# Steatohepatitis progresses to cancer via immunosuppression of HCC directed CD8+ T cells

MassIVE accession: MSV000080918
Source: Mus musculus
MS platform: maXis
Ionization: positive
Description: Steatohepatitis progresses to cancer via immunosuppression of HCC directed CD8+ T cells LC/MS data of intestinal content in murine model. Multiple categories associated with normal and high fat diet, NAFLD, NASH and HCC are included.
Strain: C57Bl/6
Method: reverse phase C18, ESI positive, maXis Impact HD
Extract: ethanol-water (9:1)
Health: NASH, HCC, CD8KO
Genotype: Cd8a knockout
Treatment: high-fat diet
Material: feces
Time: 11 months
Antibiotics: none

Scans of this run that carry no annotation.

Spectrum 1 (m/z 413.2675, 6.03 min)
271.2287(100.0)
411.2592(72.1)
357.2740(48.1)
397.3107(44.8)
145.1034(40.3)
161.1303(39.0)
165.1294(37.7)
169.1063(35.1)
107.0858(33.8)
243.1403(31.8)
356.3211(29.9)
394.2238(29.2)
183.1125(28.6)
291.6865(27.3)
395.2979(27.3)
405.2531(26.0)
330.2419(24.7)
173.0842(24.0)

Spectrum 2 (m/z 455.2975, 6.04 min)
455.3018(100.0)
453.1892(45.8)
453.3069(13.7)
133.1022(10.8)
231.1438(10.6)
267.1731(9.8)
225.1783(9.6)
341.1703(9.6)
154.1215(9.4)
177.1317(9.0)
266.1889(8.5)
143.0781(8.1)
253.2035(7.9)
391.2227(7.9)
452.9248(7.7)
453.2491(7.7)
161.1289(7.5)
298.1729(7.5)

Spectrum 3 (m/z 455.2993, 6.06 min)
455.3005(100.0)
453.1876(51.8)
438.3174(13.6)
119.0816(12.3)
449.2951(12.3)
353.2362(11.5)
453.2812(11.5)
413.2615(10.9)
429.2628(10.9)
159.1162(10.6)
129.0714(10.4)
356.2696(10.2)
205.1574(9.8)
360.2858(8.8)
452.3090(8.8)
276.1673(8.6)
151.0793(8.3)
331.1928(8.3)

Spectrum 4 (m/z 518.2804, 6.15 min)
495.2634(100.0)
413.2358(76.1)
431.2487(73.4)
449.2590(44.0)
467.2688(40.5)
496.2691(25.3)
432.2547(22.4)
395.2249(22.3)
414.2364(19.4)
396.2315(15.9)
450.2625(11.9)
477.2491(11.2)
513.2751(10.8)
468.2691(10.7)
132.1015(9.5)
447.2418(8.9)
516.3234(8.5)
515.3619(7.6)

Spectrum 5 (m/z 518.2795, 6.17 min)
495.2614(100.0)
467.2680(68.2)
431.2454(50.9)
449.2560(45.5)
413.2366(42.8)
496.2720(31.9)
395.2251(18.1)
468.2748(16.7)
432.2497(13.2)
414.2409(12.9)
516.3174(11.6)
515.3176(11.2)
389.2650(9.3)
450.2581(8.5)
481.3216(7.2)
133.1024(6.7)
513.2639(6.4)
485.3179(6.0)

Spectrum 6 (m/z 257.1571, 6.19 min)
225.1325(100.0)
224.1260(94.9)
245.1497(55.8)
233.1313(46.4)
154.0706(30.4)
229.1467(30.4)
237.7714(26.1)
119.0851(25.4)
237.1427(25.4)
171.0324(23.9)
124.1161(23.2)
125.0465(22.5)
130.0450(22.5)
165.1253(22.5)
228.7616(21.7)
239.1534(21.7)
197.1095(21.0)
235.0892(21.0)

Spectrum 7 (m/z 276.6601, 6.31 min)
245.1396(100.0)
254.1464(75.7)
233.1298(47.8)
215.1187(41.8)
224.1249(31.4)
265.1496(25.5)
167.0372(17.8)
183.0983(16.8)
203.0995(16.1)
187.0722(13.4)
225.1359(13.4)
201.1642(12.6)
206.1201(12.1)
246.1272(12.1)
209.0525(11.1)
247.1276(11.1)
157.0801(10.2)
244.8167(10.2)

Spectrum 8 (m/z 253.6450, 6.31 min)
224.1240(100.0)
232.1212(98.7)
233.1405(82.5)
110.0713(70.0)
168.0672(62.5)
215.1152(56.2)
235.8540(51.3)
177.1712(48.8)
196.0914(45.0)
146.0709(42.5)
161.1317(40.0)
235.0715(40.0)
151.0800(37.5)
187.0997(36.3)
127.0745(35.0)
149.0100(35.0)
157.1053(35.0)
215.0259(35.0)

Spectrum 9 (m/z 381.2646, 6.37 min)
319.2316(100.0)
379.2522(96.5)
364.2545(84.2)
362.2779(77.2)
327.2465(73.7)
161.0957(66.7)
315.1139(63.2)
136.0842(57.9)
233.0932(57.9)
200.1228(56.2)
306.0901(56.2)
328.2557(56.2)
353.7412(56.2)
119.0832(50.9)
122.0696(47.4)
160.1195(47.4)
161.1329(47.4)
215.0609(47.4)

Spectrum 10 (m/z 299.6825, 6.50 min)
256.1511(100.0)
247.1463(65.9)
268.1617(34.8)
265.1634(24.8)
224.1243(24.6)
257.1490(23.4)
159.1226(22.3)
229.1371(17.4)
213.1645(16.7)
233.1334(15.3)
238.1459(13.9)
161.1374(12.1)
192.1091(11.8)
239.1385(11.8)
171.1169(11.1)
248.1505(11.1)
95.0876(10.9)
185.0933(10.7)

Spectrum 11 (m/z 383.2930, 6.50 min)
383.2891(100.0)
337.2547(18.5)
199.1507(16.4)
213.1618(14.6)
161.1359(13.9)
145.1030(13.3)
177.1303(13.3)
147.1178(12.4)
213.0363(12.2)
335.1638(10.8)
203.1451(10.1)
381.2402(9.9)
130.0890(9.5)
317.2500(9.5)
95.0861(9.4)
171.1190(8.8)
195.1034(8.8)
191.1764(8.6)

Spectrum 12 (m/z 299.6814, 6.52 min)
256.1507(100.0)
265.1578(46.3)
247.1464(43.2)
238.1428(39.0)
259.1544(23.0)
277.1685(19.2)
258.1576(14.2)
233.1307(13.6)
215.1259(11.5)
161.1360(10.9)
274.1547(10.7)
159.1194(10.4)
229.1313(10.4)
262.1192(9.6)
271.2042(9.6)
145.1032(9.4)
227.1838(9.2)
147.1183(8.6)

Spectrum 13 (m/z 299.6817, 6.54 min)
256.1537(100.0)
265.1574(58.4)
238.1415(35.6)
159.1186(28.8)
257.1626(21.7)
277.1699(20.8)
229.1334(19.3)
206.1163(17.8)
192.1113(16.0)
247.1535(14.5)
217.1585(13.6)
275.0148(13.6)
268.2648(13.1)
276.1675(12.5)
282.2714(12.5)
131.0836(12.2)
133.1005(11.9)
242.1370(11.6)

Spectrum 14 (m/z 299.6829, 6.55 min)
265.1578(100.0)
256.1521(84.0)
268.1654(30.9)
247.1461(27.8)
220.1294(19.3)
257.1504(15.5)
215.1168(15.0)
137.0591(14.4)
238.1443(13.9)
165.0759(12.6)
106.0903(11.1)
192.1192(10.3)
203.1074(9.5)
85.1012(9.3)
289.1533(9.3)
176.1025(8.8)
189.0265(8.8)
237.1933(8.8)

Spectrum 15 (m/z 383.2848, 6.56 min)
383.2799(100.0)
365.2686(16.2)
145.1048(12.5)
135.1178(10.9)
243.1800(10.9)
337.2522(10.9)
109.0999(9.4)
175.1551(9.4)
129.0905(9.2)
213.0449(8.4)
147.1183(7.9)
182.1566(7.9)
249.1677(7.9)
247.1700(7.8)
183.1919(7.4)
329.2508(7.4)
105.0677(7.3)
185.1358(7.3)

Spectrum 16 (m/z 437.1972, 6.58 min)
437.1953(100.0)
435.2725(18.7)
383.2517(9.9)
416.2965(9.7)
435.3376(9.7)
417.3062(9.5)
419.2910(9.2)
337.2582(7.6)
164.0819(7.4)
172.0965(7.4)
331.2241(7.4)
171.1207(7.3)
240.1935(7.3)
308.2784(7.3)
383.2970(7.3)
417.2648(7.3)
392.3297(7.1)
340.2135(6.9)

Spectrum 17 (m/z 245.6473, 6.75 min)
234.1416(100.0)
243.1404(26.3)
187.1539(23.5)
147.1198(23.0)
133.1025(19.3)
197.1033(18.8)
210.1130(18.8)
224.1242(16.0)
225.1205(15.0)
215.1183(14.1)
233.1240(14.1)
93.0700(13.6)
143.0856(13.1)
178.0897(13.1)
202.1714(12.7)
107.0886(12.2)
150.1307(12.2)
181.0482(12.2)

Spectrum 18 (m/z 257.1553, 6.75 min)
234.1398(100.0)
225.1345(96.3)
246.1463(50.8)
243.1424(29.3)
237.1449(28.9)
233.1314(16.3)
255.1524(15.9)
135.1158(14.4)
197.1074(13.7)
168.0806(13.3)
185.0522(12.5)
93.0670(12.0)
216.1275(12.0)
199.0626(11.8)
184.0939(10.4)
175.0909(9.7)
246.0967(9.4)
204.1061(8.8)

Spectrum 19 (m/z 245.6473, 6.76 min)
234.1387(100.0)
225.1365(85.5)
243.1431(52.6)
197.1063(49.3)
124.0869(46.0)
237.1409(43.4)
216.1209(42.1)
107.0864(36.2)
188.1521(32.9)
181.0689(29.0)
190.1043(23.7)
178.0934(23.0)
177.0859(22.4)
224.1261(21.1)
134.1039(19.7)
195.0528(19.1)
95.0840(18.4)
111.1191(18.4)

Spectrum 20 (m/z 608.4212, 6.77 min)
608.4205(100.0)
357.2794(94.0)
449.2585(50.8)
431.2466(39.8)
413.2376(30.8)
358.2829(26.2)
395.2291(17.0)
467.2701(16.7)
599.4139(10.3)
447.2406(10.2)
450.2592(9.0)
432.2499(8.0)
247.1705(7.3)
468.2704(6.9)
396.2301(6.3)
221.1514(5.6)
414.2412(5.5)
599.9138(5.2)

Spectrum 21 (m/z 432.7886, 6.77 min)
412.2735(100.0)
357.2789(93.3)
431.2483(70.6)
421.2806(65.4)
413.2365(46.4)
412.7745(40.5)
421.7822(40.2)
403.2685(27.0)
395.2269(19.2)
358.2844(18.2)
403.7701(16.1)
414.2372(14.8)
135.1157(9.7)
215.1843(9.6)
161.1314(9.4)
396.2291(9.3)
394.2622(8.1)
432.7869(7.4)

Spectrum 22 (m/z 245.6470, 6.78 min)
234.1389(100.0)
225.1342(35.0)
203.0649(31.5)
237.1488(26.5)
159.1162(23.0)
119.0853(19.5)
152.0596(19.5)
187.1364(19.5)
93.9752(18.5)
169.0865(18.5)
206.0575(18.0)
207.1229(17.0)
149.0740(16.5)
224.1758(16.5)
93.0670(16.0)
151.0681(16.0)
206.1104(15.5)
243.1487(14.5)

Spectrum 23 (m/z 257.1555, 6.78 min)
234.1390(100.0)
246.1498(87.7)
225.1341(77.4)
237.1452(27.0)
243.1408(21.2)
81.0700(18.5)
109.0997(18.1)
233.1323(17.2)
216.1291(14.0)
184.1013(12.2)
207.0582(10.9)
171.0867(10.4)
185.0496(10.4)
177.0882(10.1)
93.0692(9.4)
107.0851(8.7)
183.0843(8.7)
144.0628(8.0)

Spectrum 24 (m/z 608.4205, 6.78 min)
608.4198(100.0)
357.2798(66.7)
449.2570(43.6)
431.2482(25.0)
413.2368(22.2)
358.2823(17.9)
467.2636(10.8)
395.2254(10.1)
450.2599(10.1)
599.4180(9.1)
432.2480(8.3)
447.2429(8.3)
599.9211(8.2)
414.2408(7.3)
421.2799(5.6)
175.1496(5.3)
339.2672(5.1)
215.1805(5.0)

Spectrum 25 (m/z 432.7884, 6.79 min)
357.2792(100.0)
421.2802(79.8)
431.2462(79.6)
412.2735(78.4)
413.2364(75.0)
412.7778(50.6)
358.2845(33.2)
395.2266(31.8)
421.7818(28.1)
403.2732(22.6)
422.2817(14.0)
414.2414(13.7)
215.1799(11.6)
394.2646(11.6)
147.1163(10.0)
403.7740(9.7)
247.1746(8.9)
396.2295(7.7)

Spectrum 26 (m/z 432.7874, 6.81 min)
412.2726(100.0)
357.2809(99.1)
431.2462(92.3)
413.2359(81.0)
421.2788(70.2)
412.7748(45.6)
358.2811(40.5)
421.7829(37.0)
403.2691(35.4)
395.2275(33.8)
403.7740(20.0)
414.2431(17.7)
422.2829(14.1)
413.2775(13.4)
135.1163(12.7)
215.1789(11.4)
175.1492(10.9)
396.2289(9.4)

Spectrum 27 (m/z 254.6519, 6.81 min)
225.1342(100.0)
234.1395(57.1)
233.1286(23.4)
184.0941(21.9)
246.1467(19.3)
243.1428(18.5)
251.0981(16.9)
95.0863(15.9)
170.0782(15.9)
201.1319(10.6)
215.0554(10.4)
101.9928(10.0)
245.8838(8.5)
216.1268(8.1)
109.0994(7.7)
157.0695(7.3)
211.1434(6.9)
87.0405(6.7)

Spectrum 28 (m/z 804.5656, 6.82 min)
415.2827(100.0)
357.2789(62.0)
608.4198(33.6)
416.2850(25.2)
608.9230(23.0)
413.2645(21.3)
358.2820(16.6)
410.3253(14.9)
609.4224(13.0)
433.2921(12.5)
410.2664(10.5)
785.5918(9.8)
449.2596(7.7)
329.2460(7.1)
431.2440(6.9)
375.2879(5.1)
408.3121(5.0)
339.2657(4.4)

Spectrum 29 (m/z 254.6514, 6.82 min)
225.1337(100.0)
234.1405(91.8)
243.1391(38.2)
216.1304(35.2)
204.1128(22.9)
235.1226(21.3)
237.1465(18.0)
233.1335(17.2)
170.0741(15.3)
109.1010(13.9)
197.1011(13.6)
144.0672(13.4)
125.0463(11.7)
195.1152(11.7)
157.0794(11.4)
217.1922(11.4)
231.1019(11.4)
238.0542(10.9)

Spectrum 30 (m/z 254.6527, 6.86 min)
234.1394(100.0)
225.1340(55.3)
246.1492(28.9)
243.1447(28.4)
178.0942(26.7)
216.1280(20.7)
121.1018(15.4)
233.1347(12.3)
242.1345(9.6)
245.3025(9.4)
184.0990(8.7)
190.0981(8.2)
245.1872(8.2)
213.1198(7.9)
162.0822(7.7)
177.0582(7.7)
180.0856(7.7)
199.0565(7.7)

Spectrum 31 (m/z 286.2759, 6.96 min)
286.2735(100.0)
256.2616(12.3)
268.2658(7.7)
184.0703(6.0)
117.0798(4.3)
284.3119(4.1)
173.0129(3.9)
237.0802(3.9)
250.1466(3.9)
245.0817(3.8)
245.1344(3.6)
266.2850(3.6)
284.2945(3.5)
259.1218(3.4)
104.0535(3.3)
140.9335(3.3)
262.1489(3.1)
211.1584(3.0)

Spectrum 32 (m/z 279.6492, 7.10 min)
240.1036(100.0)
184.0735(77.3)
104.1046(47.1)
162.9492(43.7)
127.1175(40.3)
261.1940(37.0)
81.0695(35.3)
246.1399(32.8)
137.1226(31.1)
232.1261(30.2)
177.1266(27.7)
145.1049(26.9)
110.1111(26.0)
165.1601(26.0)
195.0193(26.0)
204.1527(26.0)
271.9828(26.0)
132.1046(25.2)

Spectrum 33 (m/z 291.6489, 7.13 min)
240.1023(100.0)
124.9990(39.6)
184.0735(38.6)
180.9555(24.2)
162.9502(22.9)
241.1024(19.8)
193.0487(18.8)
86.0960(17.1)
166.0658(14.3)
251.8716(14.3)
261.1286(14.0)
104.1053(13.6)
210.0933(13.3)
283.1493(13.0)
198.9700(12.3)
210.1348(12.3)
277.0547(12.3)
85.0989(11.3)

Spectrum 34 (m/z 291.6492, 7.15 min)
184.0755(100.0)
240.0974(81.2)
109.0999(69.8)
154.9402(46.2)
253.1113(45.3)
181.0271(44.3)
197.0686(41.5)
185.0747(37.7)
210.9671(36.8)
120.0828(32.1)
165.0406(32.1)
109.0702(31.1)
211.0654(30.2)
216.1502(30.2)
136.9311(29.2)
79.0186(28.3)
180.9576(28.3)
258.0469(27.4)

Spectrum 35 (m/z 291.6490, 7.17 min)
240.0981(100.0)
86.0972(70.5)
118.9199(47.8)
130.9969(46.9)
136.9309(38.3)
184.0737(37.4)
88.0366(36.5)
205.0161(34.8)
290.0532(34.8)
261.1344(33.0)
234.1610(32.2)
250.2292(32.2)
91.0521(30.4)
283.1462(30.4)
275.1949(29.6)
185.0782(28.7)
196.1110(28.7)
199.9183(28.7)

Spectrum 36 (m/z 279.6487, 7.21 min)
184.0732(100.0)
136.9303(78.0)
240.1017(74.0)
237.9008(64.0)
104.1055(56.0)
131.0053(44.0)
254.9910(44.0)
148.0827(43.0)
166.0703(38.0)
261.2341(37.0)
185.0785(35.0)
191.0076(34.0)
228.9814(34.0)
255.1685(34.0)
114.9507(33.0)
162.9508(32.0)
91.0570(30.0)
113.0558(30.0)

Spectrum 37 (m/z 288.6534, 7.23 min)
240.0981(100.0)
184.0715(74.5)
86.0993(55.6)
166.0620(52.2)
181.0269(50.0)
232.9575(47.8)
251.1359(42.2)
268.0974(35.5)
118.9120(31.1)
162.9462(31.1)
154.9459(27.8)
214.9422(27.8)
250.0471(27.8)
156.9138(26.7)
228.9848(26.7)
104.0871(25.6)
240.0298(25.6)
256.9643(25.6)

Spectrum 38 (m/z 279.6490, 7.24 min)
228.9802(100.0)
125.0030(66.6)
184.0737(57.8)
192.9600(51.0)
118.9199(49.0)
112.9901(46.1)
130.0264(33.3)
261.1987(33.3)
191.0685(31.4)
240.1013(30.4)
86.0952(29.4)
120.0833(29.4)
155.1423(29.4)
230.1617(29.4)
268.1548(28.4)
106.0580(27.4)
137.1292(27.4)
134.9870(26.5)

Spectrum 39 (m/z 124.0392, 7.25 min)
124.0384(100.0)
124.0867(18.8)
123.0555(10.1)
123.0813(4.7)

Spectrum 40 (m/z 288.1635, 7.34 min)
240.0995(100.0)
184.0763(93.9)
277.1570(69.6)
128.9907(23.0)
165.0937(21.6)
286.1534(21.6)
86.0958(20.9)
251.1020(19.6)
268.7784(19.6)
238.1568(18.9)
257.2467(17.6)
260.1440(17.6)
104.1036(16.9)
124.9961(16.9)
136.9303(16.9)
173.1351(16.9)
198.9637(16.9)
138.0138(16.2)

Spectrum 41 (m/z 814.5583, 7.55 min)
518.3211(100.0)
459.2501(46.6)
519.3258(26.7)
104.1064(10.8)
460.2549(9.7)
520.3291(4.5)
146.9825(3.5)
313.2744(2.7)

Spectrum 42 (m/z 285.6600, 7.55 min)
268.3030(100.0)
277.1580(32.7)
269.3063(21.0)
163.0169(18.7)
276.8468(15.6)
240.1042(15.2)
283.8050(14.4)
191.1476(14.0)
118.9209(13.6)
194.9801(13.2)
210.9661(12.8)
139.0329(12.5)
141.0351(11.7)
275.1385(11.7)
166.0610(11.3)
95.0839(10.9)
141.1273(10.9)
180.9587(10.9)

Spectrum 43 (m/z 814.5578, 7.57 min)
518.3235(100.0)
459.2483(39.9)
519.3262(21.9)
104.1054(10.5)
460.2552(7.2)
520.3283(6.5)
313.2772(5.3)
184.0738(3.8)
146.9798(2.9)
86.0961(2.6)
544.3325(2.1)

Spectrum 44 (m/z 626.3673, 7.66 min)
542.3278(100.0)
626.3674(87.0)
188.0915(68.8)
590.3465(43.8)
220.0416(42.1)
122.0602(38.3)
543.3219(29.0)
276.0665(21.1)
152.0732(15.3)
608.3798(15.0)
140.0704(13.1)
155.0084(11.1)
624.3635(9.9)
147.1170(9.7)
609.3610(8.8)
572.3225(8.6)
593.3615(8.5)
134.0642(8.3)

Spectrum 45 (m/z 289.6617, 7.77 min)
184.0681(100.0)
240.1006(82.1)
255.8492(56.7)
267.9578(55.2)
172.0037(52.2)
181.0352(52.2)
256.0066(50.7)
277.1389(50.7)
269.1156(49.2)
269.1635(49.2)
269.7137(49.2)
283.8020(49.2)
217.0320(47.8)
244.9482(47.8)
260.1393(47.8)
149.0162(46.3)
212.9223(44.8)
223.0041(44.8)

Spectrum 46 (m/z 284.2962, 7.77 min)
284.2979(100.0)
172.9564(16.1)
136.9307(12.0)
190.9650(11.3)
266.2909(9.7)
265.1756(7.6)
266.2634(7.1)
123.1190(6.9)
267.2892(6.9)
97.0981(6.5)
139.1109(6.5)
151.0073(6.5)
229.2350(6.5)
266.1365(6.5)
118.9229(6.2)
228.9823(6.2)
109.1014(6.0)
201.1070(6.0)

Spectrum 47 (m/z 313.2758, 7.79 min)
313.2785(100.0)
282.1462(27.1)
231.8699(16.0)
239.2415(15.6)
296.3041(14.8)
152.0657(13.5)
95.0876(11.9)
81.0698(11.5)
284.2893(11.5)
117.0220(11.1)
189.0663(11.1)
195.1391(11.1)
279.2228(11.1)
311.3096(11.1)
191.9211(10.7)
297.2997(10.7)
265.2539(10.2)
247.2353(9.8)

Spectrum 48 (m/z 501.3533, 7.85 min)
501.3552(100.0)
443.2500(19.7)
313.2722(19.5)
445.2645(16.7)
499.3330(12.6)
314.2866(10.1)
498.2514(9.3)
225.0446(8.1)
467.2867(8.0)
123.1153(7.7)
498.3412(7.4)
444.2687(6.8)
167.1091(6.6)
335.2245(6.6)
367.1941(6.3)
419.8945(6.3)
104.1039(6.0)
114.0737(5.7)

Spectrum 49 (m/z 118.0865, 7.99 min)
118.0872(100.0)
117.9324(5.7)
117.1056(5.0)

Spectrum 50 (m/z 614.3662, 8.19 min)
614.3654(100.0)
341.3075(83.6)
560.3338(39.2)
176.0927(38.8)
342.3088(30.0)
158.0806(21.1)
561.3326(18.7)
220.0360(16.6)
542.3353(14.7)
122.0598(11.6)
612.4726(11.6)
81.0697(8.9)
294.0735(8.2)
596.3475(8.1)
177.0977(7.2)
612.4337(6.9)
489.3384(6.6)
140.0696(6.5)

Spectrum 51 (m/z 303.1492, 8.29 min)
136.9335(100.0)
88.0382(59.6)
292.1404(54.0)
210.9692(51.7)
246.9910(39.4)
270.1448(39.0)
118.9220(35.7)
279.1529(33.3)
154.9427(29.1)
265.2562(27.7)
228.9749(26.3)
192.9618(23.5)
184.0839(21.6)
172.9543(20.2)
301.1130(19.7)
190.9650(19.3)
267.9916(16.4)
291.1540(16.4)

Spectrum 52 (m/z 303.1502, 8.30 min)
136.9320(100.0)
154.9402(60.8)
270.1507(58.5)
228.9805(52.5)
279.1560(44.7)
246.9904(27.6)
106.0516(27.4)
118.9228(26.1)
210.9688(23.6)
172.9510(22.9)
288.1563(22.1)
292.1417(21.9)
88.0384(19.8)
190.9628(17.6)
184.0758(13.8)
212.2409(13.6)
285.2401(13.3)
137.1414(12.8)

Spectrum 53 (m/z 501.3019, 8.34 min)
461.2638(100.0)
327.2910(82.2)
341.3060(27.5)
499.3766(21.6)
477.2316(14.6)
155.0134(11.8)
136.9338(11.2)
328.2928(11.1)
481.2901(10.9)
499.3118(10.7)
482.3262(10.2)
499.2581(8.4)
297.1407(8.1)
462.2702(8.1)
495.2579(7.5)
217.1932(7.4)
228.9821(7.4)
479.7746(7.1)

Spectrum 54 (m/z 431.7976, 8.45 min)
431.8009(100.0)
184.0745(27.0)
357.2305(24.0)
366.2994(23.3)
134.0275(19.2)
149.0989(15.7)
339.2202(14.3)
299.6810(14.1)
124.9993(12.5)
429.7752(12.5)
136.9302(12.2)
376.8310(12.2)
410.7835(12.0)
358.2409(11.8)
88.0331(11.1)
320.2899(11.1)
375.2336(10.9)
166.0552(9.5)

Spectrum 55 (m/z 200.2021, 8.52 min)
200.2038(100.0)
93.0711(14.9)
174.1048(11.9)
105.0330(10.6)
181.1623(10.6)
74.9509(8.3)
83.0840(8.3)
195.0672(6.3)

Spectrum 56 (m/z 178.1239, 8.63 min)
178.1250(100.0)
119.0470(15.5)
116.0038(10.1)
149.0148(8.2)
174.1570(7.9)
118.9409(7.6)
137.0360(7.6)

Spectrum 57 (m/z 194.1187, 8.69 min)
194.1203(100.0)
135.1200(17.4)
135.0419(13.0)
120.0850(10.7)
119.0486(8.4)
143.0346(8.4)
135.0780(7.4)
164.0970(6.9)
149.0107(6.4)
167.1012(6.1)
125.9633(5.6)
141.0857(5.6)
190.9892(5.6)
149.1205(5.4)
153.0977(4.6)

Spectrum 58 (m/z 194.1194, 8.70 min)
194.1208(100.0)
135.0441(16.5)
112.0317(9.9)
110.9731(7.1)
151.9636(6.8)

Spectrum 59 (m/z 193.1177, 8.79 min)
135.0450(100.0)
149.0148(29.9)
136.0512(25.0)
162.0764(25.0)
150.9382(17.7)
133.1039(16.5)
130.9978(14.6)
133.0728(14.6)
125.0695(12.2)
137.9181(11.6)

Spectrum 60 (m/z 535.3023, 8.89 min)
535.2998(100.0)
533.3817(27.6)
195.0059(27.0)
184.0750(25.5)
104.1037(18.7)
341.3054(14.3)
532.3670(13.3)
517.3848(12.5)
249.1890(12.2)
147.1179(8.6)
176.9928(8.1)
97.0994(6.8)
149.1304(6.3)
123.1158(6.2)
519.4124(6.0)
437.3413(5.7)
520.3776(5.7)
368.7716(5.5)
